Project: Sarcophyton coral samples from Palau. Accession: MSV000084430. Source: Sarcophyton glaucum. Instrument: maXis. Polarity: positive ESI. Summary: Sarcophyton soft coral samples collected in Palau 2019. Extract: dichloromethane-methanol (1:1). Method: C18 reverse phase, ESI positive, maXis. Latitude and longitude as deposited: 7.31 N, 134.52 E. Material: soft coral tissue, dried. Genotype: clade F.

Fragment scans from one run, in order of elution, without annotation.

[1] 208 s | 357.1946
abundant [>33%]: [357.1953]
less abundant [8-33%]: [355.1775 355.2162]
low abundance [<8%]: [119.0623 133.0753 147.0916 197.1107 210.8790 217.1418 239.1216]

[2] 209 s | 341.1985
abundant [>33%]: [341.1985]
less abundant [8-33%]: [339.1834]
low abundance [<8%]: [79.0218 131.0560 135.0534 159.0920 163.0056 183.0975 199.0466 202.0923]

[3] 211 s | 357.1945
abundant [>33%]: [357.1956]
less abundant [8-33%]: [145.0761 355.1786 355.2149]
low abundance [<8%]: [105.0397 133.0730 157.0730 165.1053 171.0951 177.0625]

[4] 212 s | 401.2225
abundant [>33%]: [341.1981 401.2204]
less abundant [8-33%]: [115.9304 119.0570 157.0826 339.1873 343.2151 375.1740 381.1622 399.2053]

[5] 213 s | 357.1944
abundant [>33%]: [355.1783 355.2137 357.1939]
less abundant [8-33%]: [133.0754 145.0765]
low abundance [<8%]: [81.0347 121.0725 135.0549 317.1582 340.1894]

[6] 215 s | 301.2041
abundant [>33%]: [105.0393 107.0550 119.0571 121.0733 131.0573 133.0744 147.0923 159.0927 163.0874 171.0941]

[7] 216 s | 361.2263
abundant [>33%]: [315.1813]
less abundant [8-33%]: [231.1186 316.1864 329.1989 359.2101 361.2241]
low abundance [<8%]: [105.0376 159.0931 233.1346]

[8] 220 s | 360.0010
abundant [>33%]: [145.0720 315.1842 357.1908 358.1978]
less abundant [8-33%]: [107.0566 147.0906 151.0865 161.0716 173.0801 173.1110]

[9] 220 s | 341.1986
abundant [>33%]: [341.1979]
low abundance [<8%]: [91.0219 131.0574 145.0732 157.0775 159.0933 161.0729 173.1080 240.2183 339.1814]

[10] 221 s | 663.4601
abundant [>33%]: [341.1983 343.2141 345.2295]
less abundant [8-33%]: [339.1817 342.2022 344.2172]

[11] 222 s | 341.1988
abundant [>33%]: [341.1982]
less abundant [8-33%]: [169.0783 240.2180 339.1832]
low abundance [<8%]: [95.0542 105.0414 107.0536 133.0767 175.0869 179.0195]

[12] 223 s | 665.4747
abundant [>33%]: [343.2136]
less abundant [8-33%]: [341.1976 342.2018 344.2171 345.2275]
low abundance [<8%]: [325.2034 327.2183 622.0270]

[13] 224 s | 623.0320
abundant [>33%]: [540.0038 623.0317]
less abundant [8-33%]: [393.9625 413.9691 415.9661 455.9818 475.9898 477.9847 541.0073 558.0145]

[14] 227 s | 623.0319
abundant [>33%]: [477.9846 540.0037 623.0322]
less abundant [8-33%]: [331.9443 393.9630 413.9705 415.9659 455.9825 475.9894 558.0151]

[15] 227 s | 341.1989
abundant [>33%]: [341.1989]
low abundance [<8%]: [81.0384 93.0394 107.0555 119.0553 133.0749 159.0928 183.0904 189.0845 339.1840]

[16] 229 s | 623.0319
abundant [>33%]: [540.0037 623.0323]
less abundant [8-33%]: [331.9448 393.9636 413.9698 415.9656 455.9824 475.9896 477.9853 558.0152]

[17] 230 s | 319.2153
abundant [>33%]: [105.0396 107.0550 119.0565 121.0724 131.0586 133.0746 145.0758 157.0769 159.0927 171.0941]

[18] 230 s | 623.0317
abundant [>33%]: [477.9856 540.0037 623.0316]
less abundant [8-33%]: [331.9435 393.9635 413.9698 415.9662 455.9821 475.9887 558.0144]

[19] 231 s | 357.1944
abundant [>33%]: [325.1642 355.1795 355.2133 357.1938]
less abundant [8-33%]: [149.0322 175.0501 187.0883 311.1440 313.1641 341.1964]

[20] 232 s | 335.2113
abundant [>33%]: [105.0395 107.0558 119.0571 123.0528 133.0746 145.0754 147.0917 157.0782 159.0939 161.1089]

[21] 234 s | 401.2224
abundant [>33%]: [341.1970 401.2227]
less abundant [8-33%]: [133.9411 145.0773 159.0933 177.0225 343.2151 345.1635 345.2245 399.2055]

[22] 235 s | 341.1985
abundant [>33%]: [341.1973]
less abundant [8-33%]: [339.1839]
low abundance [<8%]: [79.0204 105.0399 107.0578 119.0566 143.0577 173.1124 254.9224 325.1998]

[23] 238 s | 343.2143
abundant [>33%]: [341.1980 343.2140]
low abundance [<8%]: [119.0550 121.0718 155.0615 157.0767 177.1427 207.0193 241.0608 285.2066]

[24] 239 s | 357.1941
abundant [>33%]: [247.1146 355.1809 355.2176 357.1931]
less abundant [8-33%]: [90.9444 248.1112 341.1949]
low abundance [<8%]: [143.0631 173.0720 325.1639]

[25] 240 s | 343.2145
abundant [>33%]: [341.1991 343.2140]
less abundant [8-33%]: [105.0383 107.0552 119.0561 145.0752 177.1429 267.1955]
low abundance [<8%]: [133.0753 147.0954]

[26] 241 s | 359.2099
abundant [>33%]: [247.1124 359.2094]
less abundant [8-33%]: [248.1190 313.1646 327.1768 357.1963]
low abundance [<8%]: [145.0766 146.0779 147.0569 215.1205]

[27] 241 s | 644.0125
abundant [>33%]: [327.2186 341.1992]
less abundant [8-33%]: [325.2048 328.2260 340.1879 342.2012 343.2132 518.4887 602.0201 644.0129]

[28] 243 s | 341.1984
abundant [>33%]: [341.1988]
less abundant [8-33%]: [119.0556 130.9734 147.0896 339.1802]
low abundance [<8%]: [105.0389 143.0614 148.9892 183.0957 311.0556]

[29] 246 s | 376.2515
abundant [>33%]: [376.2510]
less abundant [8-33%]: [209.1092 275.1621 292.1885 293.1718 302.1732]
low abundance [<8%]: [145.0770 208.1242 218.1109 303.1784]

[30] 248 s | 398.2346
abundant [>33%]: [398.2351]
less abundant [8-33%]: [115.9300 133.9422 339.1850 341.2025]
low abundance [<8%]: [104.0777 180.9075 227.1259 355.1852 357.1937]

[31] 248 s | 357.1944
abundant [>33%]: [313.1652 357.1932]
less abundant [8-33%]: [120.9990 187.0880 243.1184 325.1663 326.1694 327.1824 355.1799 355.2146]

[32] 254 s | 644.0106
abundant [>33%]: [325.2018 327.2184 341.1999 343.2169]
less abundant [8-33%]: [339.1867 342.2034 502.4920 520.5034 602.0248 644.0115]

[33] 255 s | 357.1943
abundant [>33%]: [130.9739 148.9879 156.0119 315.1503 355.1796 355.2134 357.1935]
less abundant [8-33%]: [293.0415 311.1539 325.1654]

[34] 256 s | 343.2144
abundant [>33%]: [341.1993 343.2140]
less abundant [8-33%]: [93.0376 105.0406 107.0546 121.0733 133.0747 147.0901 159.0918 211.1310]

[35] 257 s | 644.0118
abundant [>33%]: [325.2019 327.2170 339.1824 341.1973 343.2163]
less abundant [8-33%]: [340.1888 342.2002 500.4801 502.4869 644.0126]

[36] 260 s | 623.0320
abundant [>33%]: [540.0043 623.0323]
less abundant [8-33%]: [393.9629 413.9716 415.9659 455.9825 475.9892 477.9863 541.0065 558.0146]

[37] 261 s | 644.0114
abundant [>33%]: [325.2030 327.2177 341.1991 343.2119 345.2277]
less abundant [8-33%]: [264.2520 328.2238 339.1838 342.1996 644.0049]

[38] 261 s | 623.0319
abundant [>33%]: [540.0037 623.0317]
less abundant [8-33%]: [331.9431 393.9631 413.9713 415.9662 455.9823 475.9905 477.9848 558.0148]

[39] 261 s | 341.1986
abundant [>33%]: [341.1976]
less abundant [8-33%]: [339.1829]
low abundance [<8%]: [84.9236 105.0407 107.0556 123.0901 131.0585 157.0769 183.0959 198.0871]

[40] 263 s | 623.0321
abundant [>33%]: [540.0038 623.0316]
less abundant [8-33%]: [331.9435 393.9624 413.9716 415.9657 455.9841 475.9891 477.9849 558.0149]

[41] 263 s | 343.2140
abundant [>33%]: [343.2139]
less abundant [8-33%]: [341.1982]
low abundance [<8%]: [91.0219 93.0372 119.0569 121.0722 145.0767 159.0928 166.1013 198.0894]

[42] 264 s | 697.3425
abundant [>33%]: [697.3445]
less abundant [8-33%]: [375.2036 379.1767 535.2839]
low abundance [<8%]: [343.2124 373.1893 373.2249 374.1978 377.1880 536.2914]

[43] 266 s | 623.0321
abundant [>33%]: [540.0042 623.0319]
less abundant [8-33%]: [393.9635 413.9704 415.9669 455.9822 475.9899 477.9850 541.0071 558.0154]

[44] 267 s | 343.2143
abundant [>33%]: [341.1982 343.2140]
low abundance [<8%]: [93.0384 109.0699 119.0557 121.0746 145.0742 157.0749 171.0942 177.1401]

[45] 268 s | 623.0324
abundant [>33%]: [540.0037 623.0319]
less abundant [8-33%]: [331.9440 393.9630 413.9701 415.9661 455.9822 475.9899 477.9853 558.0150]

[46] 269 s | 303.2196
abundant [>33%]: [107.0549 119.0569 121.0726 131.0566 135.0903 145.0748 147.0920 157.0771 159.0928 163.0880]

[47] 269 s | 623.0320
abundant [>33%]: [540.0038 623.0315]
less abundant [8-33%]: [393.9635 413.9708 415.9667 455.9828 475.9894 477.9860 541.0062 558.0148]

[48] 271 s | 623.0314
abundant [>33%]: [540.0040 623.0320]
less abundant [8-33%]: [331.9437 393.9622 413.9697 455.9822 475.9901 477.9849 541.0063 558.0158]

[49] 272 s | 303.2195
abundant [>33%]: [95.0534 105.0395 107.0559 119.0555 121.0726 131.0586 133.0744 145.0750 147.0919 163.0888]

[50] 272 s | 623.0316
abundant [>33%]: [477.9853 540.0032 623.0312]
less abundant [8-33%]: [331.9442 393.9619 413.9698 415.9649 455.9823 475.9896 558.0142]

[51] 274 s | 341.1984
abundant [>33%]: [339.1818 341.1978]
low abundance [<8%]: [109.0704 110.0277 145.0790 147.0908 158.0848 159.0956 185.1115 199.0462]

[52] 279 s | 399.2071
abundant [>33%]: [339.1823 399.2067]
less abundant [8-33%]: [341.1961]
low abundance [<8%]: [105.0395 115.9292 145.0744 163.0504 211.1237 340.1876 342.2044]

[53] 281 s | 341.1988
abundant [>33%]: [339.1834 341.1976]
low abundance [<8%]: [91.0213 93.0349 107.0571 131.0591 133.0729 143.0584 159.0936 171.0932]

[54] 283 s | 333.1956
abundant [>33%]: [165.0679]
less abundant [8-33%]: [137.0697 149.0710 177.0688 189.0708 203.0869]
low abundance [<8%]: [166.0716 191.0841 205.1021 283.1559]

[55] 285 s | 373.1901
abundant [>33%]: [373.1882]
less abundant [8-33%]: [130.9759 313.1458 331.1476 355.9445 371.1717 371.2085]
low abundance [<8%]: [159.0936 180.0793 201.1091]

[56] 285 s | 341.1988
abundant [>33%]: [339.1827 341.1984]
less abundant [8-33%]: [95.0537]
low abundance [<8%]: [119.0570 133.0747 145.0742 147.0574 157.0782 173.1085 225.1511]

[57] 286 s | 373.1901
abundant [>33%]: [373.1889]
less abundant [8-33%]: [119.0529 143.0616 297.9826 311.9328 313.1348 331.1507 371.1714 371.2082]
low abundance [<8%]: [215.0080]

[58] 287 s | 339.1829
abundant [>33%]: [339.1818]
less abundant [8-33%]: [95.0577 107.0554 119.0562 121.0739 130.9757 131.0586 133.0735 147.0916 161.1085]

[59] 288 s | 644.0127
abundant [>33%]: [325.2028 327.2179 328.2178 341.1990 343.2130]
less abundant [8-33%]: [326.2074 339.1794 342.2008 500.4779 502.4995]

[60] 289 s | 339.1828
abundant [>33%]: [339.1820]
less abundant [8-33%]: [95.0543 105.0396 107.0541 117.0439 119.0583 131.0617 145.0766 159.0970 173.1096]
